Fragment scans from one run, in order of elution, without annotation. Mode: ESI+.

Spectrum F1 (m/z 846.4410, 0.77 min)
| m/z (Th) | Intensity |
| --- | --- |
| 415.212 | 100 |
| 432.239 | 26 |
| 846.444 | 11 |
| 119.086 | 10 |
| 281.139 | 7 |

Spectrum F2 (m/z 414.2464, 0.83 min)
| m/z (Th) | Intensity |
| --- | --- |
| 313.121 | 100 |
| 119.086 | 95 |
| 369.183 | 82 |
| 397.203 | 55 |
| 135.080 | 20 |
| 263.127 | 19 |
| 386.204 | 10 |
| 257.059 | 9 |
| 133.065 | 8 |
| 129.054 | 7 |
| 175.014 | 5 |
| 227.045 | 4 |
| 117.069 | 4 |
| 373.178 | 4 |
| 247.134 | 3 |
| 159.117 | 3 |

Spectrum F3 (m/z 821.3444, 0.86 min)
| m/z (Th) | Intensity |
| --- | --- |
| 616.178 | 100 |
| 453.168 | 96 |
| 437.195 | 52 |
| 407.183 | 33 |
| 557.163 | 25 |
| 407.139 | 12 |
| 676.235 | 8 |
| 498.151 | 3 |

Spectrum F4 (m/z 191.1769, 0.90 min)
| m/z (Th) | Intensity |
| --- | --- |
| 135.116 | 100 |
| 191.179 | 80 |
| 121.101 | 24 |
| 119.085 | 20 |
| 133.100 | 15 |
| 91.053 | 12 |
| 105.069 | 9 |
| 149.130 | 8 |
| 107.086 | 4 |
| 93.070 | 4 |
| 69.070 | 3 |
| 117.073 | 3 |
| 55.055 | 3 |

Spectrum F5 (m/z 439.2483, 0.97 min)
| m/z (Th) | Intensity |
| --- | --- |
| 415.212 | 100 |
| 119.084 | 18 |
| 398.203 | 18 |
| 281.136 | 15 |
| 133.065 | 10 |
| 135.078 | 7 |
| 439.252 | 7 |
| 261.109 | 5 |
| 264.129 | 4 |
| 263.127 | 4 |
| 397.199 | 3 |
| 415.299 | 3 |

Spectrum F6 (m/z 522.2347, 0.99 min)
| m/z (Th) | Intensity |
| --- | --- |
| 449.148 | 100 |
| 393.086 | 42 |
| 505.220 | 15 |
| 522.241 | 15 |
| 337.023 | 13 |
| 478.234 | 5 |
| 433.173 | 5 |
| 260.991 | 5 |
| 461.222 | 5 |

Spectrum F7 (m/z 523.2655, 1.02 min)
| m/z (Th) | Intensity |
| --- | --- |
| 453.167 | 100 |
| 523.267 | 36 |
| 450.154 | 12 |
| 506.225 | 8 |
| 394.089 | 3 |
| 449.146 | 3 |

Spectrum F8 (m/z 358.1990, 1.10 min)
| m/z (Th) | Intensity |
| --- | --- |
| 321.241 | 100 |
| 341.095 | 45 |
| 292.983 | 18 |
| 358.202 | 13 |
| 274.971 | 8 |
| 313.145 | 6 |
| 341.178 | 5 |
| 205.085 | 5 |
| 173.131 | 4 |
| 321.171 | 4 |
| 149.020 | 3 |
| 119.083 | 3 |

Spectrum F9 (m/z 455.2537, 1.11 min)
| m/z (Th) | Intensity |
| --- | --- |
| 372.311 | 100 |
| 455.253 | 64 |
| 59.063 | 57 |
| 355.116 | 11 |
| 313.238 | 10 |
| 337.179 | 8 |
| 372.228 | 4 |
| 321.241 | 4 |
| 372.268 | 4 |

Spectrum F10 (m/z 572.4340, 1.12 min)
| m/z (Th) | Intensity |
| --- | --- |
| 568.340 | 100 |
| 184.073 | 74 |
| 572.437 | 21 |
| 550.331 | 7 |
| 555.410 | 4 |

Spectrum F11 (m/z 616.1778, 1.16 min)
| m/z (Th) | Intensity |
| --- | --- |
| 616.179 | 100 |
| 590.321 | 30 |
| 531.249 | 18 |
| 557.163 | 12 |
| 566.323 | 7 |
| 507.250 | 3 |
| 407.257 | 3 |
| 385.273 | 1 |
| 498.147 | 1 |
| 544.346 | 1 |

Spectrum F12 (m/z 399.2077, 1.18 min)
| m/z (Th) | Intensity |
| --- | --- |
| 397.200 | 100 |
| 263.128 | 43 |
| 207.100 | 31 |
| 135.081 | 21 |
| 133.065 | 12 |
| 399.212 | 11 |
| 199.109 | 7 |
| 119.085 | 7 |
| 171.119 | 5 |
| 136.083 | 4 |
| 264.133 | 4 |
| 173.096 | 4 |
| 156.092 | 4 |
| 142.077 | 4 |
| 217.122 | 3 |
| 133.101 | 3 |
| 145.100 | 3 |
| 209.110 | 3 |

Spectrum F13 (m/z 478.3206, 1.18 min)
| m/z (Th) | Intensity |
| --- | --- |
| 478.322 | 100 |
| 397.200 | 14 |
| 337.272 | 14 |
| 442.352 | 8 |
| 263.129 | 7 |
| 435.154 | 6 |
| 448.269 | 3 |
| 434.260 | 3 |
| 442.257 | 2 |
| 399.337 | 2 |
| 207.103 | 2 |
| 425.320 | 1 |
| 399.214 | 1 |
| 291.123 | 1 |
| 147.120 | 1 |
| 449.287 | 1 |
| 175.128 | 1 |

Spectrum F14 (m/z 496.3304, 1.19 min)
| m/z (Th) | Intensity |
| --- | --- |
| 496.329 | 100 |
| 478.322 | 75 |
| 184.073 | 20 |
| 337.275 | 11 |
| 185.076 | 8 |
| 186.077 | 7 |
| 434.257 | 5 |
| 397.199 | 5 |
| 104.107 | 4 |
| 124.999 | 3 |
| 449.279 | 3 |
| 442.355 | 2 |

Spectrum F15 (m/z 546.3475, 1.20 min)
| m/z (Th) | Intensity |
| --- | --- |
| 546.346 | 100 |
| 184.073 | 34 |
| 542.320 | 29 |
| 185.076 | 14 |
| 483.247 | 12 |
| 186.077 | 9 |
| 528.334 | 5 |
| 337.273 | 3 |
| 124.999 | 2 |
| 146.981 | 1 |
| 104.107 | 1 |
| 544.606 | 1 |

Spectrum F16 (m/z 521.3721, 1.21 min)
| m/z (Th) | Intensity |
| --- | --- |
| 184.074 | 100 |
| 185.077 | 25 |
| 503.332 | 8 |
| 361.275 | 5 |
| 494.324 | 4 |
| 125.000 | 4 |
| 502.294 | 4 |

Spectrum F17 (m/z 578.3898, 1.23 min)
| m/z (Th) | Intensity |
| --- | --- |
| 569.342 | 100 |
| 184.073 | 54 |
| 520.340 | 31 |
| 551.332 | 14 |
| 185.075 | 8 |
| 578.393 | 4 |

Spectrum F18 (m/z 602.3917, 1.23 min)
| m/z (Th) | Intensity |
| --- | --- |
| 544.339 | 100 |
| 184.073 | 35 |
| 569.341 | 29 |
| 520.338 | 22 |
| 602.394 | 10 |
| 526.328 | 5 |
| 551.333 | 3 |

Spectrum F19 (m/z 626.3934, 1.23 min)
| m/z (Th) | Intensity |
| --- | --- |
| 544.339 | 100 |
| 568.339 | 54 |
| 184.072 | 27 |
| 569.342 | 13 |
| 520.340 | 9 |
| 602.394 | 6 |
| 626.394 | 5 |
| 526.325 | 5 |

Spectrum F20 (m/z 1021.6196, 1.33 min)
| m/z (Th) | Intensity |
| --- | --- |
| 520.339 | 100 |
| 1021.624 | 44 |
| 544.339 | 35 |
| 184.073 | 15 |
| 526.329 | 3 |

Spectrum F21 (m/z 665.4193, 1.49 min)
| m/z (Th) | Intensity |
| --- | --- |
| 570.355 | 100 |
| 665.423 | 99 |
| 184.073 | 55 |
| 552.347 | 7 |

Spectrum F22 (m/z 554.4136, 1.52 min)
| m/z (Th) | Intensity |
| --- | --- |
| 496.341 | 100 |
| 534.296 | 31 |
| 184.073 | 30 |
| 475.223 | 7 |
| 478.328 | 4 |

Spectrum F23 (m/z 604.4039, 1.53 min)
| m/z (Th) | Intensity |
| --- | --- |
| 546.354 | 100 |
| 594.309 | 69 |
| 184.073 | 19 |
| 496.339 | 12 |
| 604.407 | 10 |
| 534.289 | 8 |
| 528.340 | 6 |
| 478.264 | 6 |
| 535.274 | 4 |
| 437.197 | 4 |
| 449.201 | 4 |

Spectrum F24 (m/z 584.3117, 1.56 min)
| m/z (Th) | Intensity |
| --- | --- |
| 522.355 | 100 |
| 184.073 | 85 |
| 584.310 | 31 |
| 497.343 | 13 |
| 504.344 | 7 |
| 525.237 | 6 |
| 496.339 | 5 |
| 125.000 | 4 |

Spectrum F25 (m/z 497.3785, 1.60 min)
| m/z (Th) | Intensity |
| --- | --- |
| 184.074 | 100 |
| 479.334 | 45 |
| 185.076 | 32 |
| 104.108 | 19 |
| 125.000 | 7 |
| 105.111 | 6 |
| 314.278 | 6 |
| 495.756 | 5 |
| 86.098 | 4 |

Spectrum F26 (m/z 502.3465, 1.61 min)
| m/z (Th) | Intensity |
| --- | --- |
| 502.349 | 100 |
| 498.346 | 98 |
| 499.348 | 95 |
| 443.275 | 38 |
| 184.073 | 22 |
| 185.076 | 12 |
| 361.274 | 10 |
| 186.076 | 9 |
| 480.333 | 9 |
| 481.340 | 8 |
| 484.284 | 6 |
| 313.273 | 5 |
| 399.251 | 4 |
| 479.330 | 3 |
| 485.346 | 3 |

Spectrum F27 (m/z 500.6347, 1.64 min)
| m/z (Th) | Intensity |
| --- | --- |
| 498.346 | 100 |
| 184.073 | 32 |
| 480.334 | 18 |
| 185.076 | 16 |
| 186.078 | 15 |
| 482.341 | 5 |

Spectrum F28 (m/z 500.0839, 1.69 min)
| m/z (Th) | Intensity |
| --- | --- |
| 481.338 | 100 |
| 184.073 | 92 |
| 186.078 | 80 |
| 185.076 | 59 |
| 187.081 | 20 |
| 496.336 | 19 |
| 479.336 | 18 |
| 482.340 | 17 |
| 104.106 | 12 |
| 314.279 | 11 |
| 497.346 | 10 |
| 188.085 | 8 |
| 316.283 | 8 |
| 497.745 | 8 |
| 125.003 | 7 |
| 127.006 | 6 |
| 184.095 | 6 |
| 443.274 | 6 |
| 315.282 | 5 |
| 421.266 | 4 |

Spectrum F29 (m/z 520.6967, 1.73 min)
| m/z (Th) | Intensity |
| --- | --- |
| 184.073 | 100 |
| 489.319 | 73 |
| 502.329 | 23 |
| 461.255 | 22 |
| 104.108 | 19 |
| 473.345 | 17 |
| 518.321 | 17 |
| 496.341 | 15 |
| 485.264 | 8 |
| 125.000 | 7 |
| 459.245 | 7 |
| 460.253 | 5 |
| 478.328 | 4 |
| 86.097 | 4 |
| 518.686 | 4 |
| 337.273 | 4 |
| 504.342 | 3 |
| 258.112 | 3 |

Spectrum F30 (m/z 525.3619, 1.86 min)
| m/z (Th) | Intensity |
| --- | --- |
| 525.365 | 100 |
| 510.355 | 39 |
| 184.073 | 37 |
| 186.078 | 8 |
| 507.356 | 7 |
| 185.076 | 6 |
| 492.344 | 3 |
| 104.107 | 2 |
| 125.000 | 2 |
| 187.080 | 2 |

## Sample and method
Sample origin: Mus musculus
Study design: Mouse dams were fed control, Mediterranean or Western high-fat diets, with or without bisphenol A, before and during pregnancy and lactation. Offspring were weaned onto control diet and their plasma was profiled by untargeted LC-MS at 10 months. The study asks whether prenatal diet affects metabolic programming.
Material: plasma
Time: 10 months
Treatment: maternal Western diet plus BPA
Title: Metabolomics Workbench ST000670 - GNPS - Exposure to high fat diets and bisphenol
